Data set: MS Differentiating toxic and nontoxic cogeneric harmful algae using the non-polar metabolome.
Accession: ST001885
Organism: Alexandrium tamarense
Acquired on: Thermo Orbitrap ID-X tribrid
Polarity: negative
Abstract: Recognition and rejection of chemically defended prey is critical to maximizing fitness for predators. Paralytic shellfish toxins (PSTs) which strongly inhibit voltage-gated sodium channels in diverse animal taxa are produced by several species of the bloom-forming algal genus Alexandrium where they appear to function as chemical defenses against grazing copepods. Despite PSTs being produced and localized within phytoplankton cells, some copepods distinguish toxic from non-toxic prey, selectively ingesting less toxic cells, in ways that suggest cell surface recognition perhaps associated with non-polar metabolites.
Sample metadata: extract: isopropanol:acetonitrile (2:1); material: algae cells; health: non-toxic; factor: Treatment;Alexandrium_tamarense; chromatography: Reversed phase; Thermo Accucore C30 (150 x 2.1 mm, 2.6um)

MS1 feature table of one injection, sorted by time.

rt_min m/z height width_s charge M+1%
0.76 578.779 2.4e5 4 1 39
0.76 312.857 2.4e5 6 1 34
0.76 338.792 2.1e5 4 1 36
0.76 320.732 2.1e5 4 1 31
0.76 426.838 2.0e5 5 1 34
0.76 296.851 1.9e5 5 - -
0.76 560.875 1.7e5 6 - -
0.76 550.848 1.6e5 5 - -
0.76 182.870 1.4e5 7 - -
0.76 307.900 1.4e5 3 - -
0.76 295.874 1.4e5 4 - -
0.76 380.844 1.4e5 4 - -
0.76 336.949 1.4e5 4 - -
0.76 604.871 1.3e5 7 - -
0.76 206.908 1.3e5 5 - -
0.76 567.754 1.3e5 4 - -
0.76 184.868 1.2e5 5 - -
0.76 273.887 1.1e5 6 - -
0.76 558.721 1.1e5 3 - -
0.76 226.904 1.1e5 6 - -
0.76 336.795 1.0e5 4 - -
0.76 151.947 9.6e4 6 - -
0.76 575.785 9.1e4 4 - -
0.76 443.745 8.0e4 3 - -
0.77 316.891 3.5e5 5 - -
0.77 222.815 3.4e5 4 1 25
0.77 318.889 3.0e5 5 1 28
0.77 226.966 2.9e5 8 - -
0.77 434.869 2.8e5 6 - -
0.77 214.937 2.5e5 6 - -
0.77 466.797 2.4e5 4 - -
0.77 585.814 2.3e5 5 - -
0.77 318.735 2.1e5 4 - -
0.77 322.886 1.9e5 4 - -
0.77 152.973 1.8e5 6 - -
0.77 173.435 1.6e5 8 - -
0.77 486.855 1.5e5 6 - -
0.77 154.970 1.5e5 6 - -
0.77 278.791 1.4e5 5 - -
0.77 280.788 1.4e5 4 - -
0.77 347.824 1.3e5 5 - -
0.77 302.828 1.3e5 5 - -
0.77 456.768 1.3e5 4 - -
0.77 150.947 1.2e5 6 - -
0.77 287.843 1.1e5 2 - -
0.77 463.897 1.1e5 4 - -
0.77 538.822 1.0e5 5 - -
0.77 319.735 9.7e4 2 - -
0.77 398.748 9.7e4 4 - -
0.77 304.826 9.5e4 5 - -
0.77 462.896 9.5e4 7 - -
0.77 494.826 8.4e4 5 - -
0.78 289.949 2.6e5 6 1 30
0.78 224.966 1.6e5 6 - -
0.78 282.919 1.3e5 6 - -
0.78 191.922 1.2e5 6 - -
0.78 184.927 1.1e5 7 - -
0.78 552.846 1.1e5 5 - -
0.78 330.915 1.1e5 5 - -
0.78 585.231 1.0e5 7 - -
0.78 175.969 9.8e4 6 - -
0.78 477.826 9.6e4 5 - -
0.79 215.033 3.5e5 11 - -
0.79 182.930 3.3e5 4 - -
0.79 232.998 2.4e5 9 - -
0.79 217.030 1.3e5 9 - -
0.79 156.912 1.2e5 7 - -
0.79 208.956 4.7e5 6 - -
0.79 181.017 1.3e5 8 - -
0.79 211.958 1.0e5 10 - -
0.79 331.115 8.4e4 6 - -
0.80 216.981 3.6e5 5 - -
0.80 273.963 3.1e5 11 - -
0.80 351.075 2.3e5 7 - -
0.80 503.919 1.3e5 8 - -
0.80 275.960 9.8e4 7 - -
0.81 220.098 2.7e5 4 - -
0.81 295.119 2.6e5 9 - -
0.81 161.944 2.5e5 7 - -
0.81 327.120 2.1e5 8 - -
0.81 207.007 1.9e5 5 - -
0.81 258.062 1.6e5 5 - -
0.81 192.067 1.3e5 6 - -
0.81 433.118 1.3e5 7 - -
0.81 211.940 1.1e5 2 - -
0.81 235.048 9.0e4 3 - -
0.81 308.054 8.5e4 3 - -
0.81 265.039 8.0e4 8 - -
0.82 209.944 4.5e5 6 - -
0.82 173.030 3.8e5 8 - -
0.82 266.044 3.4e5 6 - -
0.82 326.065 3.0e5 6 - -
0.82 237.044 2.5e5 8 - -
0.82 280.047 1.7e5 3 - -
0.82 310.070 1.6e5 6 - -
0.82 279.124 1.5e5 8 - -
0.82 167.002 1.5e5 10 - -
0.82 294.039 1.4e5 4 - -
0.82 466.186 1.4e5 3 - -
0.82 241.917 1.4e5 7 - -
0.82 293.080 1.3e5 6 - -
0.82 272.045 1.3e5 6 - -
0.82 320.045 1.2e5 5 - -
0.82 349.106 1.2e5 7 - -
0.82 328.062 1.2e5 5 - -
0.82 269.044 1.1e5 6 - -
0.82 187.083 1.1e5 8 - -
0.82 403.117 1.0e5 5 - -
0.82 482.133 1.0e5 4 - -
0.82 225.906 9.8e4 8 - -
0.82 321.111 9.5e4 3 - -
0.82 212.057 9.3e4 6 - -
0.82 443.148 9.0e4 6 - -
0.82 257.945 8.8e4 5 - -
0.83 370.151 5.1e5 4 1 16
0.83 297.135 4.9e5 7 1 18
0.83 406.128 3.1e5 5 - -
0.83 379.116 3.1e5 7 - -
0.83 338.125 2.8e5 4 - -
0.83 307.096 2.5e5 5 - -
0.83 423.143 2.2e5 6 - -
0.83 371.127 2.1e5 6 - -
0.83 415.138 2.0e5 6 - -
0.83 361.142 1.9e5 6 - -
0.83 451.138 1.8e5 6 - -
0.83 391.153 1.8e5 6 - -
0.83 407.148 1.8e5 7 - -
0.83 507.157 1.7e5 7 - -
0.83 483.180 1.6e5 7 - -
0.83 401.137 1.6e5 7 - -
0.83 373.142 1.6e5 7 - -
0.83 289.917 1.5e5 6 - -
0.83 343.116 1.4e5 6 - -
0.83 509.154 1.3e5 7 - -
0.83 385.142 1.3e5 7 - -
0.83 949.671 1.1e5 7 - -
0.83 238.072 1.1e5 8 - -
0.83 268.041 1.1e5 7 - -
0.83 393.169 1.0e5 8 - -
0.83 381.113 1.0e5 4 - -
0.83 595.260 9.8e4 6 - -
0.83 309.093 9.7e4 3 - -
0.83 325.085 9.5e4 2 - -
0.83 409.127 9.5e4 6 - -
0.83 393.123 9.3e4 13 - -
0.83 379.153 8.4e4 6 - -
0.83 341.124 8.3e4 6 - -
0.84 166.833 2.2e5 4 - -
0.84 301.863 1.3e5 4 - -
0.84 259.817 1.2e5 7 - -
0.84 361.165 9.7e4 8 - -
0.84 399.122 9.7e4 5 - -
0.84 333.111 9.5e4 6 - -
0.85 158.847 4.3e5 3 - -
0.85 203.799 3.9e5 2 - -
0.85 257.820 3.8e5 6 - -
0.85 243.756 3.5e5 3 - -
0.85 241.758 3.5e5 2 - -
0.85 297.869 3.4e5 3 - -
0.85 255.823 2.9e5 7 - -
0.85 299.866 2.9e5 3 - -
0.85 157.863 2.9e5 4 - -
0.85 215.869 2.6e5 2 - -
0.85 161.850 2.2e5 3 - -
0.85 159.860 1.7e5 3 - -
0.85 351.145 1.4e5 8 - -
0.85 221.889 1.3e5 3 - -
0.85 485.195 1.3e5 7 - -
0.85 307.119 1.1e5 9 - -
0.85 311.114 9.7e4 7 - -
0.85 747.316 9.2e4 7 - -
0.85 347.150 9.1e4 8 - -
0.85 283.119 9.1e4 6 - -
0.85 1512.971 8.3e4 5 - -
0.85 407.112 8.1e4 6 - -
0.86 359.150 3.0e5 7 1 30
0.86 421.128 2.9e5 6 1 24
0.86 352.140 2.9e5 6 - -
0.86 403.153 2.4e5 9 - -
0.86 387.158 2.2e5 7 - -
0.86 353.160 1.9e5 7 - -
0.86 497.335 1.9e5 8 - -
0.86 433.200 1.7e5 5 - -
0.86 301.085 1.7e5 5 - -
0.86 463.175 1.5e5 6 - -
0.86 731.321 1.3e5 7 - -
0.86 421.143 1.3e5 3 - -
0.86 445.163 1.2e5 6 - -
0.86 435.143 1.2e5 7 - -
0.86 471.180 1.2e5 8 - -
0.86 253.109 1.2e5 6 - -
0.86 763.311 1.1e5 4 - -
0.86 339.077 1.1e5 4 - -
0.86 365.137 1.1e5 6 - -
0.86 517.186 1.0e5 7 - -
0.86 387.122 1.0e5 7 - -
0.86 487.175 1.0e5 3 - -
0.86 375.121 1.0e5 6 - -
0.86 416.156 1.0e5 8 - -
0.86 413.174 1.0e5 5 - -
0.86 339.145 9.9e4 8 - -
0.86 369.111 9.9e4 6 - -
0.86 174.839 9.3e4 3 - -
0.86 537.149 8.2e4 7 - -
0.87 319.095 2.7e5 6 - -
0.87 353.137 1.8e5 6 - -
0.87 309.135 1.6e5 8 - -
0.87 377.137 1.4e5 7 - -
0.87 481.185 1.4e5 6 - -
0.87 359.163 1.3e5 7 - -
0.87 417.150 1.3e5 6 - -
0.87 407.103 1.3e5 6 - -
0.87 291.101 1.3e5 3 - -
0.87 395.127 1.3e5 5 - -
0.87 335.150 1.3e5 6 - -
0.87 389.174 1.2e5 6 - -
0.87 375.181 1.2e5 7 - -
0.87 409.164 1.2e5 5 - -
0.87 352.995 1.2e5 6 - -
0.87 405.169 1.1e5 7 - -
0.87 357.147 1.1e5 7 - -
0.87 377.174 1.1e5 5 - -
0.87 447.143 1.1e5 6 - -
0.87 421.200 1.0e5 4 - -
0.87 397.187 1.0e5 10 - -
0.87 449.159 1.0e5 4 - -
0.87 538.196 1.0e5 7 - -
0.87 187.098 9.9e4 8 - -
0.87 779.305 9.7e4 6 - -
0.87 351.121 9.6e4 6 - -
0.87 425.159 9.5e4 6 - -
0.87 335.127 9.4e4 6 - -
0.87 729.305 8.9e4 7 - -
0.87 448.157 8.8e4 3 - -
0.87 437.159 8.5e4 4 - -
0.88 165.022 3.3e5 8 - -
0.88 319.155 2.2e5 8 - -
0.88 419.148 2.0e5 6 - -
0.88 421.164 2.0e5 7 - -
0.88 195.103 1.8e5 7 - -
0.88 379.176 1.7e5 5 - -
0.88 393.132 1.6e5 7 - -
0.88 173.435 1.6e5 8 - -
0.88 291.124 1.6e5 9 - -
0.88 429.169 1.4e5 4 - -
0.88 477.191 1.3e5 6 - -
0.88 459.180 1.2e5 9 - -
0.88 455.185 1.2e5 11 - -
0.88 449.195 1.2e5 6 - -
0.88 407.184 1.2e5 6 - -
0.88 323.150 1.2e5 8 - -
0.88 220.054 1.2e5 5 - -
0.88 447.180 1.2e5 7 - -
0.88 469.201 1.1e5 4 - -
0.88 169.087 1.1e5 7 - -
0.88 1513.974 1.1e5 4 - -
0.88 263.129 1.1e5 16 - -
0.88 491.162 1.1e5 6 - -
0.88 317.139 1.1e5 8 - -
0.88 284.134 1.0e5 12 - -
0.88 383.171 9.9e4 7 - -
0.88 355.139 9.8e4 9 - -
0.88 213.113 9.8e4 7 - -
0.88 357.155 9.7e4 7 - -
0.88 417.169 9.2e4 6 - -
0.88 519.157 9.2e4 6 - -
0.88 313.130 9.1e4 9 - -
0.88 451.175 8.8e4 6 - -
0.88 156.866 8.7e4 6 - -
0.88 773.339 8.6e4 6 - -
0.88 395.171 8.6e4 12 - -
0.88 417.132 8.5e4 7 - -
0.88 308.078 8.5e4 6 - -
0.88 354.034 8.5e4 4 - -
0.88 515.207 8.2e4 6 - -
0.88 199.098 8.2e4 2 - -
0.88 521.154 8.1e4 6 - -
0.88 761.294 8.0e4 7 - -
0.89 415.153 3.7e5 7 - -
0.89 200.999 3.2e5 7 - -
0.89 363.121 2.7e5 7 - -
0.89 386.103 2.6e5 7 - -
0.89 425.176 1.9e5 6 - -
0.89 697.315 1.8e5 11 1 43
0.89 164.839 1.7e5 6 - -
0.89 439.174 1.6e5 8 - -
0.89 163.897 1.5e5 9 - -
0.89 243.124 1.5e5 7 - -
0.89 715.325 1.5e5 4 - -
0.89 227.060 1.4e5 7 - -
0.89 343.139 1.3e5 7 - -
0.89 229.091 1.3e5 6 - -
0.89 443.185 1.3e5 7 - -
0.89 433.164 1.3e5 7 - -
0.89 301.145 1.3e5 4 - -
0.89 154.869 1.3e5 6 - -
0.89 385.152 1.2e5 6 - -
0.89 255.124 1.1e5 7 - -
0.89 431.185 1.1e5 7 - -
0.89 381.155 1.1e5 9 - -
0.89 221.119 1.1e5 10 - -
0.89 435.180 1.0e5 5 - -
0.89 249.114 1.0e5 6 - -
0.89 371.171 9.6e4 8 - -
0.89 202.996 9.6e4 6 - -
0.89 292.083 9.4e4 5 - -
0.89 751.339 9.4e4 7 - -
0.89 441.170 9.2e4 5 - -
0.89 377.160 8.8e4 9 - -
0.89 489.190 8.7e4 7 - -
0.89 767.297 8.5e4 6 - -
0.89 361.178 8.4e4 7 - -
0.89 439.130 8.0e4 4 - -
0.90 385.166 4.4e5 8 - -
0.90 725.354 3.1e5 14 1 43
0.90 493.185 2.6e5 6 1 37
0.90 293.140 2.4e5 6 - -
0.90 273.125 2.0e5 5 - -
0.90 381.132 2.0e5 7 - -
0.90 331.095 1.9e5 8 - -
0.90 434.159 1.8e5 6 - -
0.90 741.349 1.8e5 9 1 72
0.90 677.333 1.7e5 7 1 48
0.90 259.119 1.7e5 7 - -
0.90 415.161 1.6e5 6 - -
0.90 311.150 1.6e5 8 - -
0.90 535.152 1.6e5 6 - -
0.90 275.129 1.4e5 6 - -
0.90 267.124 1.3e5 8 - -
0.90 459.112 1.2e5 6 - -
0.90 367.176 1.1e5 8 - -
0.90 747.469 1.1e5 5 - -
0.90 323.186 1.0e5 9 - -
0.90 501.191 1.0e5 8 - -
0.90 419.184 1.0e5 7 - -
0.90 307.155 9.9e4 7 - -
0.90 321.092 9.7e4 7 - -
0.90 463.211 9.6e4 6 - -
0.90 461.109 9.1e4 5 - -
0.90 251.129 9.1e4 11 - -
0.90 725.318 8.6e4 9 - -
0.90 405.150 8.3e4 6 - -
0.90 402.917 8.1e4 16 - -
0.90 333.134 8.1e4 5 - -
0.90 413.182 8.0e4 8 - -
0.91 1009.705 2.5e5 4 - -
0.91 265.109 2.2e5 5 - -
0.91 348.110 1.6e5 6 - -
0.91 398.182 1.6e5 7 - -
0.91 337.166 1.3e5 9 - -
0.91 425.182 1.3e5 9 - -
0.91 255.114 1.3e5 6 - -
0.91 473.195 1.2e5 7 - -
0.91 369.155 1.1e5 8 - -
0.91 757.344 1.1e5 7 - -
0.91 383.153 1.1e5 6 - -
0.91 569.260 1.1e5 6 - -
0.91 365.160 1.1e5 8 - -
0.91 589.286 1.0e5 11 - -
0.91 699.331 9.5e4 6 - -
0.91 221.843 9.1e4 10 - -
0.91 777.326 8.5e4 10 - -
0.91 453.190 8.2e4 2 - -
0.91 301.112 8.0e4 6 - -
0.91 449.150 5.3e5 8 1 31
0.91 1522.999 2.4e5 5 1 63
0.91 723.339 2.2e5 19 1 50
0.91 288.937 2.2e5 17 - -
0.91 1079.747 2.0e5 7 1 68
0.91 167.834 1.9e5 6 - -
0.91 439.198 1.0e5 7 - -
0.91 333.171 1.0e5 14 - -
0.91 355.131 1.0e5 7 - -
0.91 237.114 9.2e4 8 - -
0.91 287.105 8.5e4 7 - -
0.91 368.976 8.3e4 5 - -
0.91 713.310 8.0e4 7 - -
0.91 417.192 8.0e4 8 - -
0.92 707.344 4.3e5 21 - -
0.92 709.359 4.2e5 5 1 46
0.92 441.177 1.9e5 6 - -
0.92 423.185 1.8e5 6 - -
0.92 475.219 1.6e5 8 - -
0.92 509.165 1.6e5 6 - -
0.92 529.139 1.4e5 4 - -
0.92 387.184 1.2e5 4 - -
0.92 483.149 1.2e5 6 - -
0.92 246.960 1.2e5 14 - -
0.92 321.171 1.0e5 13 - -
0.92 693.328 8.4e4 7 - -
0.92 277.112 8.0e4 3 - -
0.93 221.082 4.3e5 6 - -
0.93 399.166 3.9e5 7 1 21
0.93 170.833 2.4e5 33 - -
0.93 431.172 1.7e5 10 - -
0.93 555.153 1.6e5 6 - -
0.93 168.836 1.5e5 32 - -
0.93 735.345 1.4e5 5 - -
0.93 301.120 1.2e5 8 - -
0.93 386.169 1.2e5 8 - -
